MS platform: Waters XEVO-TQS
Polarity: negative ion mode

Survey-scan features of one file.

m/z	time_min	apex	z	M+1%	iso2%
94.745	0.14	1.9e6	-	-	-
283.523	0.14	1.7e6	-	-	-
194.773	0.20	1.6e6	-	-	-
767.347	0.24	7.1e5	-	-	-
178.956	0.27	1.2e6	-	-	-
178.892	0.27	1.1e6	-	-	-
179.020	0.27	8.9e5	-	-	-
169.158	0.27	8.1e5	-	-	-
326.743	0.27	6.8e5	-	-	-
79.055	0.27	6.6e5	-	-	-
233.066	0.27	5.7e5	-	-	-
297.162	0.31	2.3e6	-	-	-
112.868	0.31	2.0e6	-	-	-
296.906	0.31	1.5e6	-	-	-
297.418	0.31	1.4e6	-	-	-
178.764	0.31	1.3e6	-	-	-
233.002	0.31	8.5e5	-	-	-
78.542	0.37	6.4e5	-	-	-
60.994	0.41	1.0e6	-	-	-
338.717	0.41	8.6e5	-	-	-
168.454	0.41	8.0e5	-	-	-
147.130	0.44	2.8e6	-	-	-
219.298	0.44	5.7e5	-	-	-
173.257	0.44	5.0e5	-	-	-
116.839	0.48	7.6e5	-	-	-
296.713	0.51	7.7e5	-	-	-
146.681	0.54	2.2e6	-	-	-
147.322	0.54	1.7e6	-	-	-
169.094	0.54	1.5e6	-	-	-
94.425	0.54	1.1e6	-	-	-
207.900	0.58	1.3e6	-	-	-
339.357	0.58	7.8e5	-	-	-
233.130	0.58	6.2e5	-	-	-
194.453	0.61	1.6e6	-	-	-
179.020	0.61	1.0e6	-	-	-
96.666	0.65	1.1e6	-	-	-
61.251	0.65	9.6e5	-	-	-
78.798	0.65	9.0e5	-	-	-
172.809	0.65	3.9e5	-	-	-
95.065	0.68	2.3e6	-	-	-
173.065	0.68	1.5e6	-	-	-
116.967	0.68	1.3e6	-	-	-
61.379	0.68	1.1e6	-	-	-
178.892	0.68	4.9e5	-	-	-
60.610	0.71	1.8e6	-	-	-
724.583	0.71	1.2e6	-	-	-
117.095	0.71	1.2e6	-	-	-
97.242	0.71	7.0e5	-	-	-
194.709	0.75	1.5e6	-	-	-
117.223	0.75	1.3e6	-	-	-
282.755	0.75	8.4e5	-	-	-
78.862	0.75	8.1e5	-	-	-
95.321	0.75	6.8e5	-	-	-
79.119	0.75	5.8e5	-	-	-
78.926	0.75	5.8e5	-	-	-
95.257	0.78	1.8e6	-	-	-
190.995	0.78	1.0e6	-	-	-
116.775	0.78	8.1e5	-	-	-
191.251	0.82	8.8e5	-	-	-
326.103	0.82	7.8e5	-	-	-
194.901	0.85	1.6e6	-	-	-
409.019	0.85	7.1e5	-	-	-
96.794	0.88	1.3e6	-	-	-
325.591	0.88	1.2e6	-	-	-
312.465	0.88	9.4e5	-	-	-
61.507	0.92	2.8e6	-	-	-
283.459	0.92	1.5e6	-	-	-
163.011	0.92	1.3e6	-	-	-
168.454	0.92	1.3e6	-	-	-
116.839	0.92	6.8e5	-	-	-
338.973	0.95	1.4e6	-	-	-
60.994	0.95	1.2e6	-	-	-
218.850	0.95	1.1e6	-	-	-
338.781	0.95	7.1e5	-	-	-
94.553	0.99	1.6e6	-	-	-
97.050	0.99	1.2e6	-	-	-
61.186	0.99	1.0e6	-	-	-
311.568	0.99	8.1e5	-	-	-
296.906	0.99	7.3e5	-	-	-
117.159	0.99	5.2e5	-	-	-
325.527	1.02	1.2e6	-	-	-
96.986	1.02	7.3e5	-	-	-
191.123	1.02	6.0e5	-	-	-
147.322	1.05	1.4e6	-	-	-
310.672	1.05	1.2e6	-	-	-
97.178	1.05	7.4e5	-	-	-
147.001	1.09	3.0e6	-	-	-
310.864	1.09	2.1e6	-	-	-
146.425	1.09	1.9e6	-	-	-
297.226	1.09	1.3e6	-	-	-
339.485	1.12	1.7e6	-	-	-
339.357	1.12	9.8e5	-	-	-
339.549	1.12	6.1e5	-	-	-
116.903	1.12	5.9e5	-	-	-
838.215	1.12	4.2e5	-	-	-
62.339	1.16	1.0e6	-	-	-
190.483	1.16	1.0e6	-	-	-
146.937	1.19	3.1e6	-	-	-
255.413	1.19	1.5e6	-	-	-
194.709	1.19	1.3e6	-	-	-
